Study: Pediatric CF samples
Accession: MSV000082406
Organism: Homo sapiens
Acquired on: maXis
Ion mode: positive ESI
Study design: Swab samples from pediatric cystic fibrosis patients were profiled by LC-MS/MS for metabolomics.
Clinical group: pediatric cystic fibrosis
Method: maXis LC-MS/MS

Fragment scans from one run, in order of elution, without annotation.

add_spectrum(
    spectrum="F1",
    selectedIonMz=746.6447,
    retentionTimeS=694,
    mz=[117.0930,133.0860,157.1205,226.9540,251.1280,309.1846,309.2779,310.2797,311.2903,312.2895,313.1956,351.7255,461.3530,484.3794,603.5370,635.4599,678.6082,679.4659,691.4660,743.5686,744.5743,744.8637],
    RelativeIntensity=[56,90,50,58,46,51,1000,351,195,48,56,60,63,52,53,46,76,68,52,145,76,129]
)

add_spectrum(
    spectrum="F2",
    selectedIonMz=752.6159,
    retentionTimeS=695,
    mz=[122.1113,149.1343,155.1134,199.0953,227.2002,228.2080,229.1992,270.2656,310.2218,311.2917,319.2231,348.2779,387.2331,390.3002,394.4521,397.3821,603.4092,629.4527,749.5681,750.5568,750.6140,752.6127],
    RelativeIntensity=[93,143,92,99,1000,162,106,128,95,231,117,95,93,105,95,121,96,96,165,125,149,820]
)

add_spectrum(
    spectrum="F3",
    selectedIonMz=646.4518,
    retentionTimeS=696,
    mz=[117.0932,272.1841,283.2653,284.2668,323.3233,331.2306,337.1046,349.2558,359.2162,360.2248,361.2265,363.2574,364.2524,395.3560,437.2758,443.3524,495.3183,496.8242,504.3575,587.4659,643.4814,644.4819],
    RelativeIntensity=[261,149,200,177,148,210,743,168,145,211,176,217,164,191,180,145,176,192,159,174,667,1000]
)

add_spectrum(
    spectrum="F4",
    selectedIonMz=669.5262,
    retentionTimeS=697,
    mz=[145.0974,151.1117,176.1152,227.1989,228.1995,229.2027,311.2931,325.1949,361.2352,365.1399,366.1378,373.2530,383.2169,385.2305,387.2529,389.2397,397.2714,438.2735,599.4531,666.5774,667.5029,669.5267],
    RelativeIntensity=[19,18,23,30,19,27,19,26,35,62,26,20,35,57,90,37,32,21,28,48,61,1000]
)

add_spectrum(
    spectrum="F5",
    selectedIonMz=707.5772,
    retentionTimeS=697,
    mz=[149.0591,149.1015,205.1227,209.1234,217.1879,227.2017,228.2004,233.0748,283.2650,285.2290,311.2911,312.2942,365.1354,366.1367,371.2524,467.3166,516.7315,583.3802,704.5077,705.5214,705.7183,707.5790],
    RelativeIntensity=[36,52,35,40,42,313,67,61,48,34,358,80,1000,397,34,53,38,35,72,159,34,775]
)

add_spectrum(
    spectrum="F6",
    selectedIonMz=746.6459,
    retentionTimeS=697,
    mz=[184.0734,249.2781,255.1421,264.2660,309.2775,310.2806,311.2885,313.2737,397.3768,447.2971,487.3250,496.3635,497.8164,546.5243,569.3630,676.5836,677.6013,737.5066,743.5405,743.6113,744.5604,744.8264],
    RelativeIntensity=[119,71,77,109,1000,296,228,77,74,78,90,84,74,109,67,180,97,77,99,121,95,120]
)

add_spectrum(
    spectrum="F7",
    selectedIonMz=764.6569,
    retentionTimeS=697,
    mz=[90.9781,122.1058,141.0887,151.1112,173.1260,177.1331,214.0926,283.2623,283.3250,284.2654,297.3094,305.2105,308.2676,309.2735,311.2892,325.2729,341.2309,397.3869,485.2868,629.4665,761.5610,762.5982],
    RelativeIntensity=[63,68,78,82,102,64,71,1000,68,117,64,88,68,72,86,142,87,70,67,99,113,65]
)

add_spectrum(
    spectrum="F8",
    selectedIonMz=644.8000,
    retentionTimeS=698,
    mz=[115.0727,117.0939,157.1201,175.1296,221.1566,233.1722,283.2596,321.2440,359.2214,360.2365,361.2321,389.2517,438.2826,447.2912,505.3322,506.3610,563.3785,619.4048,621.4248,641.4356,641.4633,642.4774],
    RelativeIntensity=[459,313,256,1000,256,425,391,264,283,334,431,615,252,529,636,309,355,271,355,262,307,287]
)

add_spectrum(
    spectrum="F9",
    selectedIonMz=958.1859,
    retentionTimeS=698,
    mz=[186.1199,214.1351,215.1630,226.9476,233.1731,271.2042,424.3206,444.8376,447.3105,487.2775,590.4342,619.3975,619.4446,738.5064,827.5427,894.7061,954.6901,955.6475,955.7287,955.7837,956.1739,958.1853],
    RelativeIntensity=[285,216,184,242,521,219,221,271,172,158,181,251,184,189,196,182,238,406,232,210,268,1000]
)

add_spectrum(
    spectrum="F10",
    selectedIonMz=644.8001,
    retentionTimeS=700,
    mz=[115.0764,117.0919,175.1314,186.1229,233.1752,249.1727,291.2151,313.1942,361.2350,387.2312,389.2500,438.7906,445.2787,447.2912,503.3130,505.3323,506.3386,561.3491,563.3745,619.4036,621.4153,641.4766],
    RelativeIntensity=[992,362,430,621,874,265,744,338,856,330,733,302,248,468,504,363,438,278,292,521,1000,283]
)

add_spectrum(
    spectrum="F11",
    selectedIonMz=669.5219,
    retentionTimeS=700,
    mz=[227.2005,228.2029,325.1947,343.2146,344.2255,361.2383,365.1359,367.1390,383.2203,385.2386,386.2359,387.2426,388.2571,580.3716,599.4655,600.4608,605.4556,648.1041,666.5665,667.5067,667.5631,669.5234],
    RelativeIntensity=[148,109,185,220,163,88,145,85,129,147,96,200,120,70,109,137,71,83,330,144,214,1000]
)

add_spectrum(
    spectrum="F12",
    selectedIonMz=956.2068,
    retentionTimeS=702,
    mz=[117.0893,157.1230,175.1296,176.1340,186.1199,215.1383,215.1623,233.1762,234.1772,242.1932,244.1636,273.1889,291.2099,299.7327,302.2059,360.2436,425.3100,505.3450,563.3769,953.7245,954.6986,956.2064],
    RelativeIntensity=[818,671,718,310,308,776,371,756,306,338,308,348,662,576,393,427,423,495,445,480,529,1000]
)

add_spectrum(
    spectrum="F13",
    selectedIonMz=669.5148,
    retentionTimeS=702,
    mz=[147.1154,151.1128,157.0991,218.9256,239.0999,315.1893,325.1938,343.2112,344.2245,345.1952,365.1303,383.2239,385.2323,386.2489,387.2408,599.4682,648.4375,665.5716,666.5780,667.4928,667.5568,669.5239],
    RelativeIntensity=[95,187,95,108,91,95,140,122,96,98,424,133,697,181,294,139,166,162,287,246,249,1000]
)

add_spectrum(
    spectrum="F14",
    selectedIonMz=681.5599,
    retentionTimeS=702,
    mz=[97.0981,119.0841,209.1137,223.1345,283.2622,284.2643,285.1758,285.2664,337.1044,338.1072,365.0891,365.1342,366.1389,367.1390,367.1651,395.2571,401.2306,427.2784,467.2642,678.5013,679.5436,681.5616],
    RelativeIntensity=[20,21,24,16,80,82,18,28,242,91,29,686,148,23,16,15,25,22,15,30,107,1000]
)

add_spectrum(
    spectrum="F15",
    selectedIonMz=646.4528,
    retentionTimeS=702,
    mz=[157.1255,175.1314,233.1750,273.1874,273.2107,291.2101,329.1958,337.1032,361.2319,387.2384,389.2484,409.2643,438.2879,447.2917,496.3314,503.3143,505.3317,563.3728,621.4194,643.4828,644.4943,646.4465],
    RelativeIntensity=[379,612,985,421,270,498,411,618,875,344,608,305,375,629,382,317,834,603,596,1000,290,278]
)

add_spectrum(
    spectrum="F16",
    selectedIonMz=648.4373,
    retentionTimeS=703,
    mz=[117.0907,234.1817,273.1898,283.2600,337.1035,338.1049,361.2392,380.2527,389.2478,438.2803,447.2920,503.3206,505.3328,554.8602,563.3676,583.3979,621.4197,622.4146,645.4481,645.5037,646.5017,648.4423],
    RelativeIntensity=[64,35,44,67,1000,51,84,38,117,55,100,52,71,34,49,37,85,66,62,267,99,242]
)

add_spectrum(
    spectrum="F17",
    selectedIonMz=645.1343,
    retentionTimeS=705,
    mz=[115.0765,117.0898,157.1238,175.1332,215.1420,233.1723,291.2165,331.2103,361.2318,387.2324,389.2469,409.2648,445.2767,447.2935,503.3238,505.3299,561.3633,563.3815,621.4131,622.4211,642.4862,643.4871],
    RelativeIntensity=[528,579,323,910,468,818,451,297,305,276,507,310,490,665,396,1000,281,688,586,321,295,671]
)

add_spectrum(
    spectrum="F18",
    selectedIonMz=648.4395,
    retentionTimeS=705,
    mz=[117.0901,157.1224,175.1332,186.1238,215.1454,233.1701,273.1818,331.2098,337.1025,338.1063,361.2326,389.2510,447.2945,505.3260,563.3743,564.3707,621.4174,645.4633,645.5034,646.4498,646.4932,648.4379],
    RelativeIntensity=[108,62,131,96,46,100,49,46,1000,107,74,121,183,81,118,49,99,75,203,64,79,342]
)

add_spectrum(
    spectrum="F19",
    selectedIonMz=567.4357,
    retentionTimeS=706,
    mz=[109.0997,113.0589,119.0889,133.1030,144.0853,158.9637,191.1048,239.1673,251.2022,254.2842,280.2220,282.2810,283.1656,283.2632,284.1657,285.1744,307.2707,310.3059,337.0991,473.4461,511.3904,567.4337],
    RelativeIntensity=[43,82,68,64,56,125,55,72,80,45,53,96,1000,48,176,59,43,73,45,58,58,521]
)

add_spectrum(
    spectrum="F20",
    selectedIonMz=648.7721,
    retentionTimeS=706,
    mz=[117.0891,175.1345,197.1202,233.1730,244.1623,273.1859,337.1027,338.1069,380.2440,389.2462,409.2668,438.2832,447.2946,467.3076,496.3337,505.3309,563.3743,621.4138,622.4185,645.5054,646.5045,648.7712],
    RelativeIntensity=[89,62,72,85,130,86,1000,152,107,130,89,95,262,147,68,157,101,136,67,100,78,331]
)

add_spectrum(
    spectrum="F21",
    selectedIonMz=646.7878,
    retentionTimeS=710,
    mz=[115.0755,117.0899,175.1309,186.1225,233.1740,291.2154,313.1977,337.1042,389.2502,409.2621,438.2852,447.2920,448.2934,467.3050,496.3306,505.3338,506.3375,561.3608,563.3729,564.3779,621.4232,622.4206],
    RelativeIntensity=[264,366,540,552,725,276,214,598,716,283,205,1000,250,218,228,592,255,190,519,225,347,191]
)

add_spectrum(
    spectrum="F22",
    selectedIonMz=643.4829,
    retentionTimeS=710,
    mz=[117.0901,157.1198,175.1344,186.1225,197.1167,233.1732,283.2611,291.2143,313.1981,331.2062,349.2561,380.2452,389.2510,438.2865,447.2918,448.2924,505.3323,563.3774,621.4169,622.4163,640.5482,643.4854],
    RelativeIntensity=[981,394,904,231,199,941,212,305,270,217,219,197,915,196,1000,293,747,601,697,196,199,333]
)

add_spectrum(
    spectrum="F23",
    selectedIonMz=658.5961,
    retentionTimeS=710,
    mz=[217.1193,217.1914,309.2766,310.2808,311.2908,312.2945,317.1684,319.1593,320.2216,345.2393,371.2170,371.2540,373.2330,375.2107,375.2516,383.3223,387.2443,402.3194,403.2466,485.3856,511.4133,551.4980],
    RelativeIntensity=[34,33,1000,208,521,102,56,37,32,55,55,38,52,45,44,50,36,36,111,34,36,35]
)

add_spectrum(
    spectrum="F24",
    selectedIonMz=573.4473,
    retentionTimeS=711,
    mz=[107.0737,109.1019,111.1367,147.1188,153.1254,193.1240,201.0822,217.1107,227.2007,233.1129,260.1239,262.1505,263.1656,283.2618,284.2669,285.2687,291.1920,292.1979,365.1312,443.3574,571.3840,573.4437],
    RelativeIntensity=[61,52,66,67,76,57,54,47,1000,282,49,94,113,217,243,63,218,52,101,55,93,353]
)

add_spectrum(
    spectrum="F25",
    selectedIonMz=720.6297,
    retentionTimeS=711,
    mz=[99.0422,125.1031,134.0888,137.0974,145.1039,151.1133,153.1327,174.1082,239.1425,283.2618,284.1812,284.2647,285.2620,307.2598,315.2815,325.2709,350.2854,411.3570,463.3501,705.4733,717.5222,718.5209],
    RelativeIntensity=[70,80,71,67,66,127,76,73,79,1000,80,124,67,127,69,198,67,130,131,74,380,241]
)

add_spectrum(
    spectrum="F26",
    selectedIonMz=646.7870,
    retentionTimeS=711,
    mz=[115.0745,117.0900,157.1016,157.1219,175.1334,186.1231,233.1762,273.1836,291.2161,331.2121,337.1002,351.2202,361.2299,371.2381,389.2490,409.2643,438.2881,447.2907,505.3372,563.3755,621.4164,622.4232],
    RelativeIntensity=[453,877,234,303,913,880,603,309,242,291,425,351,264,297,891,536,285,1000,732,711,742,253]
)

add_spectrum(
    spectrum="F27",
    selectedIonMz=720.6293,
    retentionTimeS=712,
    mz=[93.0704,157.0861,199.1449,211.0963,243.1330,249.1649,256.2357,283.2606,284.2668,291.1925,307.2595,309.2771,325.2712,389.2562,513.4342,538.4383,655.4997,716.5450,717.5263,717.5634,718.5361,718.5984],
    RelativeIntensity=[47,55,72,52,50,58,49,1000,262,50,152,68,139,51,49,58,57,51,188,135,82,61]
)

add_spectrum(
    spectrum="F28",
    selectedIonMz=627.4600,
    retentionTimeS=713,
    mz=[99.0790,119.0816,121.1024,159.0764,195.0988,201.0861,299.0583,313.1357,317.1714,342.3260,343.2293,344.2179,345.1989,347.2139,365.1449,397.2844,458.3535,471.3806,472.3804,513.3915,625.5008,627.4597],
    RelativeIntensity=[89,164,88,199,236,147,121,105,253,94,283,203,129,123,106,122,105,861,128,150,1000,238]
)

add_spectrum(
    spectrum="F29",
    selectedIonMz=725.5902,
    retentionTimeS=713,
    mz=[118.1107,119.0872,149.0994,183.0969,195.1366,227.1988,283.2612,284.2672,285.2636,311.2949,321.2379,343.2118,343.2361,378.2370,400.2122,421.3542,441.2562,465.3602,470.3011,722.5681,723.5773,725.5865],
    RelativeIntensity=[67,68,67,84,66,134,239,165,79,70,67,68,69,68,70,108,65,68,114,121,387,1000]
)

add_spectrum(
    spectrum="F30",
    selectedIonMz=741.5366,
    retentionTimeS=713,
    mz=[111.0737,145.1038,158.1222,175.1322,233.1774,273.1923,282.1941,291.2119,337.1075,380.7568,395.3568,397.3770,412.3752,453.9615,505.3407,563.3791,679.4567,737.5781,738.5981,739.5271,739.6022,741.5306],
    RelativeIntensity=[109,105,114,139,204,106,113,141,125,135,146,135,158,144,125,156,117,116,111,230,1000,307]
)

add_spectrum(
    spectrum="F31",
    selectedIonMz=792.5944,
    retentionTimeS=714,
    mz=[117.0924,120.0889,135.1197,137.1087,139.0777,149.1321,207.1774,247.2451,284.2646,295.2582,435.2923,447.4489,453.3295,473.3581,519.3871,535.3246,601.5101,648.4739,788.5877,789.5755,790.5781,792.5993],
    RelativeIntensity=[41,43,65,41,44,73,45,41,41,44,56,43,39,47,39,45,62,40,41,51,41,1000]
)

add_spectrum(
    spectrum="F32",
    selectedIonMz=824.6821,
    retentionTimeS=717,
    mz=[109.0622,175.1348,243.2144,255.2317,256.2355,283.2645,297.2762,333.2209,337.1100,350.2451,352.7268,411.3621,416.3427,496.3243,543.3330,565.4180,612.9097,631.4865,692.5816,822.5680,822.9091,824.6859],
    RelativeIntensity=[110,86,81,1000,257,178,278,107,205,88,121,115,82,99,116,88,132,114,90,319,83,239]
)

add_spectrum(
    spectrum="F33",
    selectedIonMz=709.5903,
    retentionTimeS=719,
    mz=[123.0800,138.1019,151.1284,153.0983,154.0996,178.1684,235.1633,239.1356,267.1526,268.9647,311.2401,365.1334,366.1389,367.1464,399.2144,427.2408,427.2651,556.4488,634.4349,692.6719,707.5790,709.5931],
    RelativeIntensity=[43,34,36,35,45,37,37,50,53,37,34,1000,295,42,37,44,41,36,37,52,532,262]
)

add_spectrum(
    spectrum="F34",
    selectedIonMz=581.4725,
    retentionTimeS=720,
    mz=[95.0469,95.0832,121.1021,123.0822,131.0885,137.0950,228.2063,236.1302,242.2810,246.0728,250.2506,262.2482,282.2706,283.2794,293.9844,323.1880,339.3264,355.0455,437.3878,578.4861,579.5032,581.4683],
    RelativeIntensity=[106,70,86,94,98,64,117,73,109,72,88,122,75,102,75,110,89,63,74,84,158,1000]
)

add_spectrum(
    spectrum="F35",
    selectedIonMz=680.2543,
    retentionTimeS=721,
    mz=[125.0980,207.1381,243.0985,280.2628,283.2609,284.2633,298.2719,320.2405,325.2711,337.1037,338.1027,339.1114,365.1348,366.1377,367.1369,395.2593,396.2528,397.2703,399.2063,409.3301,676.5224,677.5756],
    RelativeIntensity=[20,33,33,31,179,62,18,18,20,465,132,22,1000,278,22,45,18,18,19,19,30,22]
)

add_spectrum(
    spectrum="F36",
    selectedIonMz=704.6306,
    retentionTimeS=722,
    mz=[127.1471,131.0869,136.1219,139.1060,151.0972,163.0725,309.2760,310.2813,311.2932,312.2964,351.2227,364.2087,365.1362,366.1358,380.2499,390.2382,417.2627,635.5124,658.5497,701.5596,702.5209,702.5768],
    RelativeIntensity=[40,49,48,38,62,50,524,117,312,116,37,37,1000,97,46,46,52,38,37,71,46,44]
)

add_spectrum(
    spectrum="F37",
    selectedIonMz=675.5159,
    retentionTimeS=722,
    mz=[107.0862,149.0991,226.9499,263.1306,265.1332,283.2610,284.2676,301.1743,307.2635,311.2875,333.1620,337.1035,359.2200,362.2328,365.1359,389.2254,395.2565,563.3823,672.5325,673.4998,673.5327,675.5125],
    RelativeIntensity=[56,57,94,72,62,1000,176,61,124,64,56,591,84,69,907,104,84,155,60,245,165,546]
)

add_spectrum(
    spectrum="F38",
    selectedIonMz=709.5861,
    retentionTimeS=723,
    mz=[90.9788,105.0808,111.0874,143.1043,151.1171,175.1375,186.1299,211.1303,234.1787,239.1870,245.1651,280.2607,283.2104,309.2844,325.1695,365.1343,366.1392,367.1420,695.7116,707.4979,707.5862,709.5900],
    RelativeIntensity=[31,34,28,34,34,40,32,32,29,28,29,41,30,37,32,1000,294,34,32,40,204,222]
)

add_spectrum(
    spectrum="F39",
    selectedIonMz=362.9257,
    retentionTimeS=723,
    mz=[90.9748,105.0335,106.0336,158.9642,163.0746,164.0759,170.1134,219.0237,223.0934,243.1006,268.2979,297.0000,317.1639,319.1298,347.1741],
    RelativeIntensity=[86,461,79,213,1000,299,60,95,77,103,56,74,62,71,71]
)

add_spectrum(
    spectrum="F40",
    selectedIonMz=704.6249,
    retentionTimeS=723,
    mz=[123.1162,133.0831,133.0974,153.1201,199.1339,226.9530,249.1435,284.2573,291.1837,305.1686,309.2748,310.2850,311.2921,359.1856,365.1335,366.1412,419.2617,474.0117,683.6376,701.5262,702.5785,704.6257],
    RelativeIntensity=[31,30,42,27,29,132,32,27,27,27,366,124,295,38,1000,103,36,36,39,54,36,64]
)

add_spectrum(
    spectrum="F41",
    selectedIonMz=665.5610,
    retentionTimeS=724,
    mz=[117.0905,151.1099,159.1370,175.1365,183.1006,214.1377,233.1718,291.2111,325.1959,365.1343,383.2288,389.2503,437.7644,505.3296,512.4091,523.4613,619.4116,621.4235,648.1085,663.4319,663.5532,665.5643],
    RelativeIntensity=[87,59,81,64,68,48,87,61,82,125,56,145,50,51,49,55,75,55,63,80,1000,762]
)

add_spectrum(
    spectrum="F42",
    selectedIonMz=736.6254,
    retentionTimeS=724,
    mz=[133.1026,137.0934,165.0931,171.1136,177.1240,181.1216,195.1445,233.0825,233.1820,255.2301,256.2354,283.2654,284.2654,297.2743,405.3099,411.3530,437.3596,453.2875,597.4885,662.4719,733.5561,734.5707],
    RelativeIntensity=[96,81,80,79,82,87,95,91,94,1000,191,249,98,104,130,88,82,179,81,94,127,101]
)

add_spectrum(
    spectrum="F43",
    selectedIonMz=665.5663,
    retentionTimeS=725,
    mz=[115.0730,117.0892,177.1266,211.1287,215.1607,233.1717,318.2164,365.1347,366.1356,383.2158,385.2345,387.2357,389.2496,445.2841,511.4080,561.3444,563.3777,621.4141,662.5181,663.4913,663.5518,665.5651],
    RelativeIntensity=[73,46,47,45,64,62,49,93,51,86,77,71,100,88,52,73,74,48,87,71,1000,612]
)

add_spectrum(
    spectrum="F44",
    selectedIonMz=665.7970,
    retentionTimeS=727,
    mz=[87.0454,175.1319,185.1309,214.1369,227.1614,233.1685,244.1700,331.2218,354.0688,409.2623,411.3649,445.2734,447.2972,467.8022,505.3363,511.4068,523.4678,525.8459,564.3828,621.4151,662.5326,663.5500],
    RelativeIntensity=[81,129,57,74,80,60,88,79,64,62,62,85,107,100,62,117,67,80,94,123,115,1000]
)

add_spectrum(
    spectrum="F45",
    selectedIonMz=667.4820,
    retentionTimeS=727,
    mz=[117.0905,119.0878,183.1230,325.1906,359.2187,365.1310,383.2200,385.2351,438.2862,445.2670,447.2991,448.3132,466.8042,511.4216,525.3443,554.3860,563.3762,619.4000,621.4117,663.5460,664.5521,665.5621],
    RelativeIntensity=[80,76,75,86,81,77,182,93,127,121,140,72,89,145,89,75,138,79,100,128,589,1000]
)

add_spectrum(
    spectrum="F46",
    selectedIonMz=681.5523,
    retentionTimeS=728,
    mz=[151.1069,171.1013,195.1388,262.2554,283.2634,284.2655,337.1037,338.1020,359.2165,365.1349,366.1382,367.1406,383.3322,397.2705,398.2666,401.2194,409.3380,646.6199,678.5762,679.5590,679.8474,681.5580],
    RelativeIntensity=[33,28,31,31,93,36,676,132,31,1000,421,70,32,255,82,41,56,31,43,153,38,311]
)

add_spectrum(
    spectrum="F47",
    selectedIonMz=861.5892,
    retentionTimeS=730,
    mz=[133.1034,147.1134,217.1893,226.9495,299.2044,337.0963,344.2345,351.2335,373.2688,447.3236,496.3322,549.4326,678.5853,792.5944,793.5992,794.6000,841.6188,857.6295,858.6519,858.6986,859.6395,859.6975],
    RelativeIntensity=[69,67,83,63,67,73,66,64,63,67,84,122,70,1000,817,85,70,115,78,64,131,73]
)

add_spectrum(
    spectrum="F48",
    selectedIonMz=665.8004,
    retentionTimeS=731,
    mz=[115.0742,117.0908,157.1192,186.1238,233.1727,273.2068,291.2186,313.1893,331.2126,350.2167,365.1306,371.2445,387.2369,389.2556,409.2661,447.2937,448.2920,505.3376,506.3458,511.4045,563.3795,663.5542],
    RelativeIntensity=[92,349,178,132,221,82,123,85,144,85,100,87,92,182,78,130,99,142,85,91,132,1000]
)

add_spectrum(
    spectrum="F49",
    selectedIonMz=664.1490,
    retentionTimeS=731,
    mz=[115.0766,117.0913,157.1204,175.1346,186.1236,233.1762,291.2129,309.2770,311.2910,312.2988,313.2970,365.1353,380.2461,383.2154,387.2315,447.2885,505.3342,511.4173,563.3737,621.4333,661.5356,662.5375],
    RelativeIntensity=[368,448,397,733,262,847,391,334,520,653,359,326,275,263,270,437,383,287,544,417,1000,548]
)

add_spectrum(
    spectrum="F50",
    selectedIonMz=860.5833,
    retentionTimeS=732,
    mz=[85.0674,117.0901,175.1321,187.1416,201.1640,301.2134,337.1129,371.2697,425.3799,506.3278,549.4824,662.6218,679.4667,697.6203,792.5947,793.5955,794.6049,795.5907,857.6542,857.7240,858.6213,858.6687],
    RelativeIntensity=[70,91,125,73,84,60,71,97,97,73,74,65,67,96,1000,558,140,64,100,122,195,117]
)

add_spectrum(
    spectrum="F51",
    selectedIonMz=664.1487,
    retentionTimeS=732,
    mz=[115.0740,117.0923,157.1234,175.1301,186.1255,226.9543,233.1720,291.2105,309.2781,311.2933,365.1297,445.2732,447.2903,467.3064,496.3291,503.3202,505.3343,561.3610,563.3714,621.4107,661.5311,662.5402],
    RelativeIntensity=[362,513,330,948,377,332,1000,519,425,741,306,544,453,419,306,422,623,344,560,714,588,301]
)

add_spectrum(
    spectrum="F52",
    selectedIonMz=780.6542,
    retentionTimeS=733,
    mz=[87.0432,89.0594,175.1275,176.1354,184.2113,207.0985,255.2318,256.2328,256.2655,271.2611,283.2644,297.2822,339.3309,373.1033,385.2169,492.4176,496.3373,643.4632,713.5674,778.5352,778.6587,780.6489],
    RelativeIntensity=[29,27,30,28,27,31,1000,138,31,26,92,76,42,27,31,26,28,28,34,36,37,154]
)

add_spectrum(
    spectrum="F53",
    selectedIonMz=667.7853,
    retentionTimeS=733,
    mz=[117.0905,175.1326,186.1256,233.1756,235.1691,325.1905,342.2146,365.1340,389.2525,438.3041,447.2937,503.3272,505.3383,511.4118,561.3602,563.3783,602.5134,621.4196,622.4160,664.5619,665.5635,667.7880],
    RelativeIntensity=[303,399,190,299,108,149,122,138,311,175,262,121,330,167,134,342,115,114,141,254,727,1000]
)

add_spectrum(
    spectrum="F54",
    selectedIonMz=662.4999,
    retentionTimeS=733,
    mz=[115.0764,117.0902,157.1206,175.1304,233.1747,234.1801,291.2165,309.2796,310.2823,311.2937,312.2981,331.2108,331.2487,371.2405,447.3005,467.3151,505.3317,563.3693,621.4138,659.4747,659.5206,660.5341],
    RelativeIntensity=[290,543,408,734,493,359,260,899,433,1000,374,322,257,254,301,259,689,400,307,352,327,245]
)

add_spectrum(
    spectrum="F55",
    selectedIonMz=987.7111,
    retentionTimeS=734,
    mz=[87.0434,99.0777,117.0922,159.1423,175.1329,186.1183,233.1742,235.1583,270.7126,273.1867,291.2150,302.2029,349.2578,358.2780,737.5011,790.5692,792.5832,795.5415,984.7309,985.2355,985.7407,987.7125],
    RelativeIntensity=[257,255,219,191,772,195,468,209,244,189,260,257,446,188,303,189,218,308,488,519,329,1000]
)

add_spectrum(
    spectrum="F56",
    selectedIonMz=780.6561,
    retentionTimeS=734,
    mz=[117.0900,133.0988,135.0827,167.1004,183.2103,235.2088,248.1445,253.2328,255.2323,256.2341,283.2655,297.2818,305.1830,307.1909,337.2380,481.3821,713.5557,715.5797,777.5435,777.5799,778.6254,780.6469],
    RelativeIntensity=[33,55,42,37,38,33,38,34,1000,209,130,60,56,41,37,38,40,34,43,44,73,158]
)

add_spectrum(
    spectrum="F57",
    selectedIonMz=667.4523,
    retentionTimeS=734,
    mz=[117.0911,175.1332,186.1216,215.1429,233.1747,331.2129,365.1345,371.2382,389.2518,409.2662,438.2845,447.2908,496.3233,505.3325,561.3637,563.3738,619.3975,621.4197,641.4254,664.5496,665.5670,667.4486],
    RelativeIntensity=[528,391,281,221,498,279,314,173,271,188,351,556,208,473,190,239,176,395,165,349,1000,895]
)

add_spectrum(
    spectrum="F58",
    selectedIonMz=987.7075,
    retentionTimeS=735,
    mz=[115.0735,117.0886,157.1212,175.1309,186.1207,233.1762,235.1562,244.1714,264.1836,273.1861,302.2105,360.7560,389.2665,447.2964,505.3331,563.3812,795.5341,853.5887,984.7131,985.2329,985.7328,987.7076],
    RelativeIntensity=[299,266,739,396,366,635,201,325,188,554,189,180,217,245,209,281,194,221,340,251,304,1000]
)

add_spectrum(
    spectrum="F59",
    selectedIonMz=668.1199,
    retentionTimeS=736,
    mz=[117.0911,175.1316,226.9479,233.1735,244.1633,281.1355,351.7232,365.1316,380.2437,389.2522,438.2809,447.2949,496.3267,505.3323,563.3754,564.3825,602.5113,621.4161,664.5594,665.5667,666.5684,668.1194],
    RelativeIntensity=[327,426,185,317,187,220,170,296,169,205,268,416,185,265,296,182,331,414,258,1000,301,545]
)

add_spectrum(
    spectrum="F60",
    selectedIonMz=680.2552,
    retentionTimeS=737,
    mz=[111.0825,169.1157,171.1151,187.1413,262.2484,280.2636,283.2608,284.2640,298.2704,323.2625,337.1048,338.1072,365.1350,366.1373,367.1463,383.3230,396.2860,409.3284,468.3036,577.5027,676.5764,678.6113],
    RelativeIntensity=[18,14,16,18,13,16,78,66,13,17,381,106,1000,190,20,19,14,14,14,18,13,13]
)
